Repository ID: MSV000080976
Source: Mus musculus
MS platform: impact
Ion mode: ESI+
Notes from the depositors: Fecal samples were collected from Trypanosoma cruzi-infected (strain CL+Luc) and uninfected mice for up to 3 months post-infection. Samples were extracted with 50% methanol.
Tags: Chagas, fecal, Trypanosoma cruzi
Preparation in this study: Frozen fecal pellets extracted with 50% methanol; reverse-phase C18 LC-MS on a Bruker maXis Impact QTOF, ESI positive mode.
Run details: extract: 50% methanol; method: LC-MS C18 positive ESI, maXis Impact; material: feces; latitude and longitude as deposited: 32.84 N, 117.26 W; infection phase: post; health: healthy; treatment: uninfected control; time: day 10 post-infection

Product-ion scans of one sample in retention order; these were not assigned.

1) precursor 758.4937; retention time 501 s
(87.051, 17)
(99.087, 30)
(115.082, 20)
(117.097, 78)
(133.092, 17)
(157.126, 27)
(175.139, 68)
(186.130, 30)
(215.149, 21)
(233.181, 28)
(313.204, 23)
(331.213, 16)
(333.157, 17)
(389.252, 22)
(391.197, 29)
(447.294, 30)
(565.321, 19)
(621.425, 18)
(623.360, 30)
(681.401, 32)
(739.451, 37)
(758.492, 999)

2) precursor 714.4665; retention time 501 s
(99.087, 13)
(103.046, 17)
(115.081, 13)
(117.098, 57)
(157.109, 14)
(175.139, 41)
(186.131, 25)
(233.179, 23)
(313.203, 21)
(331.214, 14)
(361.187, 17)
(389.253, 26)
(419.226, 23)
(447.293, 18)
(477.272, 22)
(505.339, 14)
(535.311, 15)
(593.355, 27)
(651.397, 29)
(685.460, 17)
(709.434, 25)
(714.466, 999)

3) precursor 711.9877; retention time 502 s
(99.087, 251)
(103.046, 388)
(115.083, 203)
(117.098, 999)
(157.109, 301)
(157.127, 318)
(175.138, 679)
(186.130, 289)
(205.113, 302)
(233.179, 503)
(313.204, 219)
(361.188, 270)
(389.256, 313)
(419.227, 330)
(447.292, 339)
(477.268, 325)
(535.305, 341)
(593.350, 323)
(651.395, 265)
(708.463, 298)
(708.971, 186)
(709.439, 387)

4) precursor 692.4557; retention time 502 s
(87.050, 14)
(99.088, 18)
(108.093, 11)
(115.082, 13)
(117.097, 40)
(157.112, 15)
(157.125, 14)
(175.137, 44)
(186.130, 18)
(233.181, 18)
(313.204, 13)
(375.202, 15)
(389.256, 20)
(433.244, 16)
(447.299, 22)
(491.282, 19)
(549.324, 17)
(607.370, 23)
(663.948, 11)
(665.406, 21)
(689.438, 14)
(692.454, 999)

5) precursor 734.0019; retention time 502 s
(87.051, 122)
(99.087, 171)
(103.046, 151)
(115.082, 128)
(117.097, 608)
(157.127, 257)
(175.138, 356)
(186.131, 180)
(233.178, 271)
(306.283, 303)
(331.211, 129)
(347.171, 153)
(389.254, 204)
(405.216, 124)
(447.293, 173)
(521.293, 139)
(579.340, 148)
(637.380, 216)
(729.994, 157)
(730.493, 999)
(730.992, 455)
(731.497, 149)

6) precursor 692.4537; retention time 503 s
(99.086, 13)
(103.046, 31)
(117.097, 63)
(157.109, 30)
(175.139, 35)
(186.130, 16)
(233.179, 19)
(255.162, 15)
(313.203, 21)
(371.244, 17)
(375.202, 26)
(389.253, 23)
(433.244, 34)
(447.296, 20)
(491.285, 27)
(505.336, 14)
(549.331, 28)
(607.366, 30)
(663.453, 21)
(663.954, 17)
(665.411, 18)
(692.453, 999)

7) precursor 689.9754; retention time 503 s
(103.046, 347)
(117.097, 999)
(157.113, 216)
(157.127, 241)
(161.085, 246)
(175.139, 692)
(186.131, 273)
(215.151, 208)
(233.180, 316)
(313.204, 248)
(375.201, 389)
(389.254, 369)
(433.243, 471)
(447.298, 321)
(491.283, 407)
(505.337, 202)
(549.325, 360)
(607.366, 402)
(663.455, 267)
(663.948, 258)
(665.411, 250)
(686.455, 331)

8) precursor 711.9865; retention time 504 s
(103.046, 308)
(117.098, 681)
(157.129, 201)
(175.138, 550)
(205.113, 167)
(233.178, 393)
(313.203, 193)
(361.190, 234)
(389.252, 249)
(419.227, 216)
(447.295, 198)
(477.270, 317)
(535.313, 200)
(593.354, 324)
(651.392, 218)
(708.477, 999)
(708.792, 536)
(708.982, 392)
(709.130, 413)
(709.456, 430)
(709.797, 195)
(710.445, 189)

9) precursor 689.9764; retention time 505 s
(99.088, 313)
(103.046, 277)
(117.098, 999)
(133.093, 293)
(157.107, 373)
(157.128, 326)
(161.087, 218)
(175.139, 824)
(186.129, 422)
(233.178, 354)
(291.221, 231)
(331.211, 207)
(375.202, 355)
(389.254, 383)
(433.249, 301)
(447.298, 357)
(491.285, 253)
(549.325, 359)
(663.954, 239)
(665.409, 341)
(686.464, 430)
(686.968, 371)

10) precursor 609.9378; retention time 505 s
(115.081, 196)
(117.098, 526)
(131.077, 206)
(175.138, 611)
(233.183, 156)
(257.231, 198)
(285.265, 156)
(331.213, 268)
(369.355, 999)
(370.358, 351)
(389.254, 652)
(403.233, 188)
(447.295, 732)
(448.298, 159)
(461.282, 152)
(505.341, 380)
(525.291, 173)
(563.374, 359)
(606.385, 503)
(606.726, 252)
(607.053, 278)
(607.399, 196)

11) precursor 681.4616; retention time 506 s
(87.053, 123)
(99.088, 155)
(103.046, 214)
(115.082, 159)
(117.097, 236)
(157.130, 160)
(175.138, 193)
(233.177, 135)
(375.202, 123)
(433.244, 114)
(447.298, 105)
(549.327, 130)
(607.371, 120)
(620.411, 153)
(620.756, 124)
(665.405, 148)
(677.932, 200)
(678.442, 262)
(678.931, 225)
(679.091, 140)
(679.441, 999)
(679.773, 690)

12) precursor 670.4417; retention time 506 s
(99.087, 15)
(115.082, 13)
(117.062, 19)
(117.098, 63)
(133.093, 21)
(157.111, 20)
(175.138, 34)
(186.126, 13)
(233.179, 23)
(313.198, 15)
(331.209, 20)
(389.220, 26)
(389.251, 19)
(447.260, 17)
(447.295, 27)
(505.304, 35)
(563.335, 16)
(621.390, 28)
(641.437, 31)
(641.938, 25)
(667.430, 13)
(670.440, 999)

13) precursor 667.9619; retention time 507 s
(87.051, 213)
(99.087, 213)
(115.082, 273)
(117.061, 384)
(117.097, 899)
(133.093, 188)
(157.129, 242)
(175.139, 666)
(233.180, 422)
(331.173, 187)
(389.216, 265)
(389.254, 289)
(447.260, 324)
(447.300, 402)
(505.303, 361)
(563.343, 319)
(641.437, 628)
(641.941, 366)
(664.764, 759)
(665.099, 999)
(665.437, 588)
(665.763, 283)

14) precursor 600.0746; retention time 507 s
(99.087, 261)
(115.082, 295)
(117.098, 999)
(133.093, 272)
(157.130, 231)
(175.138, 500)
(177.117, 233)
(282.288, 218)
(300.295, 335)
(313.203, 503)
(331.213, 342)
(340.289, 236)
(371.243, 210)
(389.253, 808)
(447.298, 642)
(481.264, 290)
(505.337, 311)
(539.313, 291)
(563.378, 350)
(596.530, 264)
(597.347, 454)
(597.531, 507)

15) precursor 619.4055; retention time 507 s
(117.098, 76)
(131.074, 37)
(157.111, 37)
(175.138, 37)
(331.212, 33)
(345.194, 29)
(389.253, 43)
(447.291, 29)
(505.336, 33)
(561.381, 27)
(561.723, 35)
(583.394, 300)
(583.899, 224)
(584.401, 111)
(584.897, 27)
(616.067, 289)
(616.398, 326)
(616.469, 42)
(616.737, 278)
(617.074, 94)
(617.424, 56)
(619.405, 999)

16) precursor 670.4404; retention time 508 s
(99.087, 15)
(117.062, 28)
(117.098, 53)
(133.093, 11)
(157.109, 13)
(157.127, 15)
(175.139, 34)
(186.130, 21)
(233.181, 16)
(313.203, 17)
(331.177, 12)
(389.221, 30)
(389.256, 25)
(447.259, 27)
(447.294, 26)
(505.300, 27)
(505.332, 22)
(621.385, 21)
(641.435, 42)
(641.937, 29)
(642.438, 12)
(670.441, 999)

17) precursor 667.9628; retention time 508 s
(115.083, 175)
(117.061, 209)
(117.098, 452)
(157.128, 158)
(175.139, 380)
(233.179, 203)
(313.202, 138)
(389.219, 158)
(389.256, 204)
(447.266, 270)
(505.301, 220)
(505.335, 151)
(563.341, 145)
(621.385, 248)
(641.440, 277)
(641.946, 194)
(664.449, 210)
(664.765, 999)
(664.957, 137)
(665.100, 862)
(665.432, 868)
(665.770, 328)

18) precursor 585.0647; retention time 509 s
(89.067, 478)
(99.086, 316)
(117.097, 999)
(133.092, 388)
(157.110, 328)
(175.138, 692)
(233.176, 390)
(255.160, 452)
(313.202, 585)
(331.214, 547)
(389.256, 899)
(433.267, 345)
(437.236, 495)
(447.296, 630)
(495.281, 390)
(505.335, 742)
(549.345, 328)
(553.325, 606)
(563.380, 350)
(582.041, 752)
(582.362, 414)
(583.387, 411)

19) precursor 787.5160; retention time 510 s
(103.045, 17)
(117.098, 76)
(157.109, 37)
(157.127, 37)
(175.138, 72)
(186.129, 23)
(233.181, 35)
(313.203, 24)
(331.212, 19)
(371.243, 22)
(389.256, 36)
(391.199, 27)
(447.294, 36)
(449.237, 18)
(505.340, 20)
(507.278, 17)
(563.377, 17)
(565.320, 22)
(623.360, 37)
(681.406, 30)
(739.449, 41)
(787.514, 999)

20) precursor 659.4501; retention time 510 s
(87.050, 200)
(89.069, 204)
(99.086, 286)
(115.084, 265)
(117.061, 228)
(117.098, 999)
(157.129, 366)
(175.140, 698)
(331.211, 228)
(389.224, 267)
(447.258, 338)
(447.295, 269)
(505.302, 286)
(505.334, 294)
(563.342, 390)
(621.379, 304)
(622.391, 229)
(655.926, 202)
(656.426, 287)
(657.436, 236)
(657.465, 262)
(659.444, 256)

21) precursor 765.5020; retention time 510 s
(87.050, 17)
(99.088, 21)
(103.046, 21)
(117.097, 75)
(157.109, 35)
(157.126, 22)
(175.138, 59)
(186.129, 34)
(233.180, 40)
(347.170, 16)
(389.255, 27)
(405.211, 20)
(447.294, 38)
(463.253, 21)
(505.335, 29)
(521.297, 20)
(563.383, 17)
(579.338, 20)
(637.379, 29)
(695.421, 29)
(753.465, 33)
(765.500, 999)

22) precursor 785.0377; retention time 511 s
(99.087, 292)
(103.046, 230)
(115.082, 298)
(117.098, 911)
(157.109, 201)
(157.130, 336)
(175.138, 776)
(186.129, 288)
(233.180, 372)
(235.122, 210)
(389.255, 303)
(447.293, 283)
(449.234, 210)
(505.335, 203)
(507.282, 220)
(623.362, 370)
(681.408, 239)
(739.441, 371)
(781.026, 334)
(781.524, 999)
(782.022, 423)
(782.528, 214)

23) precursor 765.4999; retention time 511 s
(99.087, 18)
(103.046, 24)
(117.098, 78)
(157.110, 31)
(157.128, 25)
(175.137, 54)
(186.130, 25)
(233.179, 24)
(313.203, 19)
(331.213, 22)
(347.172, 21)
(371.243, 20)
(389.254, 32)
(405.214, 20)
(447.296, 32)
(505.335, 20)
(521.292, 20)
(579.334, 27)
(637.375, 33)
(695.423, 30)
(753.460, 27)
(765.500, 999)

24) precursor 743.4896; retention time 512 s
(99.088, 21)
(103.046, 16)
(115.083, 18)
(117.098, 56)
(157.111, 23)
(157.126, 23)
(175.138, 64)
(186.129, 25)
(233.179, 35)
(313.202, 21)
(361.185, 26)
(389.254, 36)
(419.228, 25)
(447.298, 29)
(477.272, 25)
(505.336, 19)
(535.309, 21)
(563.380, 17)
(593.352, 28)
(651.393, 27)
(709.435, 26)
(743.487, 999)

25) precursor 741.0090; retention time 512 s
(99.088, 247)
(103.046, 350)
(115.082, 326)
(117.098, 999)
(157.109, 401)
(157.128, 369)
(175.138, 883)
(186.130, 432)
(233.179, 573)
(313.204, 260)
(361.186, 340)
(371.245, 251)
(389.256, 507)
(419.230, 306)
(447.296, 395)
(477.268, 273)
(505.338, 290)
(535.313, 367)
(593.349, 326)
(651.398, 359)
(709.439, 363)
(737.490, 349)

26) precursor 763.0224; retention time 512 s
(87.051, 232)
(99.087, 318)
(103.045, 250)
(117.098, 999)
(157.110, 326)
(157.127, 305)
(175.138, 646)
(186.129, 340)
(233.178, 380)
(313.201, 243)
(389.255, 464)
(405.213, 225)
(447.293, 310)
(463.252, 224)
(521.299, 206)
(563.379, 233)
(579.334, 274)
(637.376, 249)
(695.416, 262)
(753.462, 293)
(759.516, 586)
(760.018, 204)

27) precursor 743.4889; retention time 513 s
(87.052, 16)
(99.087, 28)
(103.046, 18)
(115.082, 15)
(117.098, 66)
(157.111, 27)
(175.138, 48)
(186.130, 36)
(233.180, 27)
(313.203, 20)
(331.209, 16)
(361.186, 17)
(389.256, 37)
(419.230, 23)
(447.297, 33)
(477.271, 25)
(505.338, 22)
(535.310, 23)
(593.352, 28)
(651.393, 31)
(709.435, 31)
(743.487, 999)

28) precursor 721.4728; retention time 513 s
(99.087, 23)
(103.045, 15)
(115.083, 16)
(117.098, 52)
(157.109, 13)
(157.129, 12)
(175.138, 34)
(186.129, 26)
(233.180, 25)
(255.162, 13)
(313.201, 20)
(375.201, 26)
(389.253, 28)
(433.243, 31)
(447.294, 22)
(491.287, 26)
(505.338, 13)
(549.327, 22)
(607.369, 29)
(665.409, 20)
(718.464, 16)
(721.474, 999)

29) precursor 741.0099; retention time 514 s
(99.088, 303)
(115.082, 283)
(117.098, 999)
(147.071, 200)
(157.111, 249)
(157.128, 337)
(175.139, 706)
(186.129, 387)
(233.179, 256)
(361.187, 207)
(389.253, 434)
(419.228, 269)
(447.293, 327)
(477.269, 315)
(505.337, 250)
(535.309, 280)
(563.379, 211)
(593.350, 377)
(651.395, 365)
(709.431, 368)
(737.502, 534)
(737.997, 349)

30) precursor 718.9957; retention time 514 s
(99.088, 288)
(103.045, 376)
(115.081, 430)
(117.098, 999)
(157.110, 269)
(157.128, 519)
(175.139, 671)
(186.129, 307)
(233.181, 441)
(313.203, 270)
(375.200, 282)
(389.254, 464)
(433.246, 386)
(447.293, 367)
(491.283, 250)
(505.336, 335)
(549.326, 450)
(563.380, 268)
(607.366, 385)
(665.407, 400)
(692.470, 294)
(715.476, 327)

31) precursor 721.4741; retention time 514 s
(99.087, 14)
(103.045, 18)
(117.098, 58)
(157.110, 20)
(157.128, 13)
(175.138, 52)
(186.130, 20)
(233.179, 22)
(313.205, 14)
(331.215, 22)
(375.200, 21)
(389.253, 26)
(433.243, 33)
(447.294, 33)
(491.283, 30)
(505.337, 17)
(549.325, 33)
(607.368, 22)
(665.411, 32)
(692.467, 18)
(692.976, 15)
(721.475, 999)

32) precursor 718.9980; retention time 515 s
(99.089, 329)
(103.047, 327)
(115.082, 261)
(117.098, 999)
(157.110, 182)
(157.128, 423)
(161.087, 234)
(175.139, 774)
(186.129, 282)
(233.180, 459)
(313.203, 225)
(331.214, 233)
(375.203, 428)
(389.254, 344)
(433.243, 314)
(447.298, 310)
(491.287, 421)
(505.332, 244)
(549.325, 359)
(607.366, 218)
(665.412, 410)
(715.485, 337)

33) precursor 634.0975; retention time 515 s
(115.082, 174)
(117.097, 829)
(157.127, 249)
(175.139, 509)
(177.119, 218)
(233.179, 410)
(255.160, 214)
(313.203, 487)
(331.214, 349)
(371.238, 190)
(389.254, 591)
(390.258, 235)
(447.295, 999)
(448.302, 227)
(505.336, 583)
(525.295, 188)
(563.379, 416)
(576.391, 179)
(583.333, 178)
(621.421, 361)
(631.454, 266)
(632.413, 337)

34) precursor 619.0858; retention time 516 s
(87.052, 386)
(89.067, 328)
(99.088, 444)
(115.081, 576)
(117.098, 950)
(133.092, 893)
(157.128, 411)
(175.137, 999)
(233.180, 492)
(331.213, 383)
(389.253, 732)
(426.254, 329)
(429.289, 322)
(447.298, 903)
(481.265, 366)
(484.801, 438)
(505.341, 764)
(513.317, 317)
(539.309, 405)
(561.382, 344)
(563.378, 350)
(597.347, 627)

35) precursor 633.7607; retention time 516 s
(99.087, 211)
(115.080, 251)
(117.098, 952)
(133.093, 206)
(144.082, 179)
(157.129, 222)
(175.138, 440)
(233.183, 243)
(313.202, 539)
(331.214, 459)
(371.241, 269)
(389.254, 886)
(429.284, 181)
(447.296, 999)
(448.276, 218)
(505.334, 729)
(506.342, 357)
(525.291, 199)
(563.378, 413)
(583.335, 168)
(621.419, 439)
(631.404, 194)

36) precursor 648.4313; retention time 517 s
(117.097, 107)
(131.077, 43)
(133.093, 41)
(157.127, 39)
(175.138, 81)
(331.215, 39)
(389.255, 75)
(447.303, 72)
(505.339, 44)
(563.378, 53)
(590.736, 39)
(591.065, 44)
(612.420, 267)
(612.922, 185)
(613.423, 72)
(621.424, 41)
(645.078, 70)
(645.416, 102)
(645.468, 170)
(645.744, 44)
(646.481, 51)
(648.427, 999)

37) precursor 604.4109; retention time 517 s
(115.082, 263)
(117.098, 999)
(133.091, 634)
(157.128, 217)
(175.138, 686)
(177.119, 325)
(313.203, 445)
(331.213, 288)
(371.243, 201)
(389.255, 525)
(447.293, 695)
(462.282, 197)
(495.284, 236)
(505.333, 650)
(520.327, 226)
(549.354, 223)
(553.319, 323)
(563.379, 266)
(578.365, 281)
(601.380, 225)
(601.724, 344)
(602.057, 331)

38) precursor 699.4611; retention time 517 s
(87.052, 15)
(99.088, 23)
(117.062, 14)
(117.097, 61)
(157.129, 15)
(175.139, 39)
(177.118, 14)
(186.127, 17)
(233.179, 22)
(331.214, 15)
(389.235, 22)
(447.266, 30)
(505.300, 21)
(505.331, 22)
(563.343, 24)
(621.395, 23)
(639.419, 21)
(639.757, 13)
(670.456, 22)
(679.422, 19)
(697.440, 16)
(699.462, 999)

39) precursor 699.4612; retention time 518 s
(87.051, 19)
(99.088, 19)
(117.062, 22)
(117.098, 50)
(133.091, 19)
(157.112, 19)
(157.129, 21)
(175.138, 38)
(186.129, 21)
(233.183, 20)
(389.220, 31)
(389.254, 27)
(447.264, 27)
(447.293, 28)
(505.310, 21)
(563.343, 24)
(621.388, 24)
(670.456, 33)
(670.963, 23)
(679.430, 25)
(697.422, 18)
(699.460, 999)

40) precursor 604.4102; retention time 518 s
(99.087, 272)
(115.083, 347)
(117.098, 998)
(133.092, 470)
(157.127, 312)
(175.138, 651)
(177.118, 263)
(233.179, 294)
(331.212, 293)
(371.242, 318)
(389.254, 999)
(433.268, 267)
(437.239, 466)
(447.296, 882)
(491.306, 337)
(495.277, 262)
(505.336, 699)
(553.324, 350)
(563.378, 529)
(578.368, 285)
(601.051, 316)
(601.393, 365)

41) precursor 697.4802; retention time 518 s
(99.087, 332)
(115.081, 267)
(117.061, 363)
(117.097, 999)
(133.092, 234)
(157.110, 311)
(157.127, 253)
(175.102, 198)
(175.138, 549)
(186.125, 248)
(233.179, 443)
(331.211, 210)
(389.218, 356)
(389.249, 430)
(447.267, 348)
(447.293, 499)
(505.315, 267)
(563.343, 424)
(621.385, 420)
(670.459, 563)
(670.958, 323)
(679.427, 361)

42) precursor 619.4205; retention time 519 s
(87.053, 309)
(117.097, 999)
(133.091, 453)
(144.083, 324)
(157.130, 395)
(175.139, 650)
(177.119, 341)
(233.179, 358)
(313.199, 390)
(331.214, 498)
(371.241, 345)
(389.252, 858)
(447.295, 991)
(455.272, 394)
(481.257, 354)
(505.335, 885)
(539.302, 466)
(563.374, 468)
(597.345, 701)
(616.057, 367)
(616.396, 352)
(617.460, 352)

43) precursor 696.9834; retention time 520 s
(99.086, 291)
(115.081, 327)
(117.062, 360)
(117.098, 999)
(157.129, 427)
(175.138, 629)
(186.129, 272)
(233.180, 442)
(331.212, 268)
(389.219, 443)
(389.253, 506)
(447.266, 399)
(447.296, 516)
(505.333, 435)
(563.347, 474)
(621.394, 409)
(639.429, 231)
(670.461, 440)
(670.963, 272)
(679.427, 296)
(693.470, 481)
(693.969, 241)

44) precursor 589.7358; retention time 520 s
(117.098, 999)
(133.091, 259)
(144.084, 311)
(157.109, 241)
(166.097, 254)
(175.139, 775)
(186.129, 285)
(233.178, 329)
(313.203, 659)
(331.214, 467)
(371.243, 383)
(389.253, 922)
(393.213, 466)
(411.250, 372)
(447.297, 949)
(451.252, 230)
(469.293, 391)
(505.339, 607)
(509.297, 291)
(563.377, 524)
(567.341, 514)
(586.721, 232)

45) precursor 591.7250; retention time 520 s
(117.098, 122)
(133.091, 32)
(157.108, 37)
(175.138, 67)
(313.204, 61)
(331.214, 55)
(371.244, 43)
(389.255, 132)
(393.212, 72)
(411.252, 43)
(440.270, 46)
(447.296, 120)
(498.314, 63)
(505.338, 78)
(509.297, 36)
(556.356, 41)
(563.380, 53)
(567.338, 73)
(588.692, 32)
(589.033, 41)
(589.406, 32)
(591.723, 999)

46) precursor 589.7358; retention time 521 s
(89.067, 315)
(115.081, 258)
(117.098, 992)
(133.092, 309)
(175.138, 747)
(313.202, 425)
(331.215, 387)
(389.255, 898)
(393.213, 488)
(440.276, 271)
(447.296, 999)
(448.297, 281)
(469.293, 402)
(498.318, 271)
(505.334, 410)
(509.297, 303)
(527.329, 255)
(563.378, 357)
(567.337, 685)
(586.381, 265)
(586.716, 308)
(587.046, 305)

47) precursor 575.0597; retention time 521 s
(89.067, 247)
(117.097, 423)
(133.091, 282)
(157.127, 248)
(175.138, 544)
(177.120, 207)
(233.181, 203)
(313.202, 515)
(331.210, 416)
(349.187, 485)
(371.249, 340)
(389.256, 999)
(407.234, 323)
(418.255, 265)
(445.276, 220)
(447.293, 997)
(476.297, 273)
(505.336, 538)
(523.309, 431)
(534.351, 183)
(563.373, 356)
(572.025, 240)

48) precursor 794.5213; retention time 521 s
(87.052, 21)
(99.087, 21)
(103.046, 22)
(117.098, 73)
(157.110, 43)
(175.138, 47)
(186.130, 33)
(215.148, 19)
(233.179, 35)
(313.204, 17)
(389.254, 35)
(405.211, 26)
(447.293, 37)
(505.337, 31)
(521.293, 21)
(563.376, 17)
(579.335, 23)
(637.378, 27)
(695.420, 24)
(753.461, 29)
(791.847, 18)
(794.522, 999)

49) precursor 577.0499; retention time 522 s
(117.099, 114)
(133.092, 37)
(157.128, 36)
(175.138, 74)
(255.159, 45)
(313.204, 58)
(331.214, 82)
(389.250, 152)
(390.259, 42)
(407.228, 36)
(418.259, 44)
(429.283, 43)
(447.293, 114)
(447.778, 39)
(465.273, 42)
(476.299, 52)
(505.329, 98)
(523.313, 44)
(534.340, 37)
(563.366, 73)
(574.370, 36)
(577.047, 999)

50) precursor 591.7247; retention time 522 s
(99.089, 56)
(115.082, 50)
(117.097, 139)
(133.094, 49)
(157.127, 50)
(175.136, 60)
(233.179, 53)
(313.203, 87)
(331.209, 51)
(371.243, 60)
(382.229, 55)
(389.256, 107)
(393.217, 65)
(447.291, 103)
(498.311, 45)
(505.338, 83)
(509.294, 45)
(527.833, 45)
(563.377, 83)
(567.344, 62)
(588.629, 49)
(591.722, 999)

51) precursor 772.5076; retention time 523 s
(99.088, 28)
(117.097, 69)
(157.110, 34)
(157.127, 30)
(175.139, 50)
(186.129, 31)
(215.150, 19)
(233.180, 32)
(313.201, 19)
(361.187, 18)
(389.255, 28)
(419.229, 23)
(447.295, 36)
(477.268, 26)
(505.335, 23)
(535.310, 24)
(563.377, 21)
(593.356, 23)
(651.393, 30)
(709.436, 32)
(767.474, 28)
(772.508, 999)

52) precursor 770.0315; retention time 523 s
(87.051, 279)
(99.088, 358)
(103.045, 393)
(117.098, 999)
(157.110, 296)
(157.127, 416)
(175.138, 876)
(186.130, 528)
(205.112, 260)
(233.180, 635)
(313.200, 254)
(361.187, 269)
(389.254, 369)
(447.295, 429)
(477.269, 361)
(505.335, 317)
(535.315, 250)
(593.353, 294)
(651.393, 347)
(709.433, 352)
(766.520, 366)
(767.486, 551)

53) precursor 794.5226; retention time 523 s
(99.087, 31)
(103.046, 33)
(115.081, 26)
(117.098, 97)
(157.112, 38)
(157.127, 35)
(175.139, 70)
(186.130, 37)
(233.180, 42)
(313.203, 22)
(331.213, 22)
(389.256, 41)
(405.211, 23)
(447.292, 45)
(521.299, 30)
(563.375, 26)
(579.337, 36)
(637.380, 28)
(695.421, 41)
(753.462, 34)
(791.522, 20)
(794.521, 999)

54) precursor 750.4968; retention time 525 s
(103.046, 24)
(117.098, 63)
(157.110, 31)
(157.128, 24)
(175.139, 39)
(186.128, 33)
(233.180, 30)
(389.254, 41)
(433.243, 24)
(447.296, 32)
(491.284, 31)
(505.338, 23)
(549.325, 23)
(607.368, 24)
(665.411, 24)
(723.452, 27)
(747.486, 86)
(747.821, 95)
(748.155, 77)
(748.491, 39)
(748.822, 20)
(750.495, 999)

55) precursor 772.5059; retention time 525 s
(99.088, 26)
(103.047, 25)
(115.082, 20)
(117.098, 75)
(157.110, 27)
(157.129, 32)
(175.139, 59)
(186.129, 35)
(233.180, 32)
(313.204, 19)
(389.253, 51)
(419.228, 26)
(447.295, 50)
(477.269, 18)
(505.337, 38)
(535.308, 25)
(593.352, 32)
(621.419, 19)
(651.395, 31)
(709.436, 33)
(767.476, 29)
(772.508, 999)

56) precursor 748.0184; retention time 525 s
(99.088, 299)
(103.046, 356)
(117.098, 999)
(157.108, 300)
(157.128, 466)
(175.139, 869)
(186.131, 443)
(215.150, 300)
(233.180, 443)
(389.254, 493)
(433.247, 399)
(447.295, 482)
(491.286, 502)
(505.338, 354)
(549.327, 390)
(665.409, 476)
(723.451, 370)
(744.499, 487)
(744.848, 871)
(745.181, 692)
(745.516, 721)
(745.849, 343)

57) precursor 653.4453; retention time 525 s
(87.053, 377)
(99.088, 443)
(117.098, 999)
(133.093, 945)
(144.083, 346)
(157.127, 294)
(166.096, 278)
(175.139, 904)
(177.116, 340)
(188.106, 287)
(233.180, 320)
(313.205, 395)
(331.214, 322)
(389.252, 639)
(447.293, 714)
(505.334, 712)
(563.389, 327)
(595.395, 314)
(595.734, 318)
(621.419, 338)
(641.378, 393)
(650.420, 376)

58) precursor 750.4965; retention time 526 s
(99.088, 24)
(103.047, 31)
(117.097, 67)
(157.128, 24)
(175.138, 51)
(186.129, 29)
(233.180, 25)
(375.200, 23)
(389.252, 32)
(433.243, 43)
(447.296, 32)
(491.286, 31)
(505.336, 26)
(549.325, 23)
(607.369, 30)
(665.408, 26)
(723.456, 31)
(747.486, 66)
(747.820, 105)
(748.152, 62)
(748.490, 48)
(750.495, 999)

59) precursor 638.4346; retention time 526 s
(89.069, 296)
(99.088, 308)
(117.098, 999)
(133.092, 511)
(157.127, 251)
(175.139, 545)
(177.119, 379)
(233.182, 304)
(313.204, 401)
(331.215, 566)
(389.256, 716)
(447.293, 531)
(448.301, 259)
(449.277, 258)
(455.277, 255)
(481.267, 273)
(484.298, 253)
(505.336, 670)
(563.378, 537)
(621.419, 360)
(635.412, 380)
(635.746, 370)

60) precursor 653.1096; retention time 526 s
(89.067, 375)
(115.082, 326)
(117.097, 999)
(144.082, 380)
(175.138, 712)
(177.118, 271)
(313.204, 405)
(331.213, 357)
(389.257, 693)
(447.297, 841)
(448.270, 281)
(505.338, 731)
(525.288, 333)
(563.378, 388)
(564.343, 262)
(583.331, 343)
(593.371, 353)
(641.376, 391)
(649.760, 425)
(650.092, 347)
(650.414, 328)
(651.412, 320)

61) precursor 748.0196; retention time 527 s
(99.088, 341)
(115.082, 359)
(117.097, 974)
(157.128, 355)
(161.088, 236)
(175.138, 800)
(186.130, 370)
(233.178, 345)
(389.253, 396)
(433.241, 250)
(447.297, 417)
(491.286, 325)
(549.324, 254)
(607.371, 253)
(665.414, 244)
(723.458, 347)
(744.507, 601)
(744.850, 931)
(745.009, 339)
(745.180, 884)
(745.516, 999)
(745.856, 327)

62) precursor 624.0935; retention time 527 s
(99.087, 327)
(117.098, 999)
(133.091, 526)
(157.127, 287)
(175.139, 433)
(177.117, 314)
(233.179, 343)
(313.202, 284)
(331.210, 247)
(389.253, 492)
(437.236, 239)
(447.295, 465)
(491.307, 236)
(505.341, 445)
(506.341, 302)
(553.320, 305)
(563.383, 236)
(611.366, 280)
(620.740, 442)
(621.070, 458)
(621.419, 321)
(622.033, 483)

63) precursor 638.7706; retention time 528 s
(89.067, 470)
(99.088, 425)
(115.082, 371)
(117.098, 999)
(133.092, 438)
(175.138, 786)
(233.179, 418)
(313.200, 442)
(331.211, 293)
(371.243, 358)
(389.252, 827)
(447.294, 997)
(455.281, 267)
(481.268, 304)
(484.293, 260)
(505.338, 613)
(506.340, 332)
(539.307, 351)
(563.378, 748)
(597.342, 428)
(621.419, 441)
(635.409, 383)
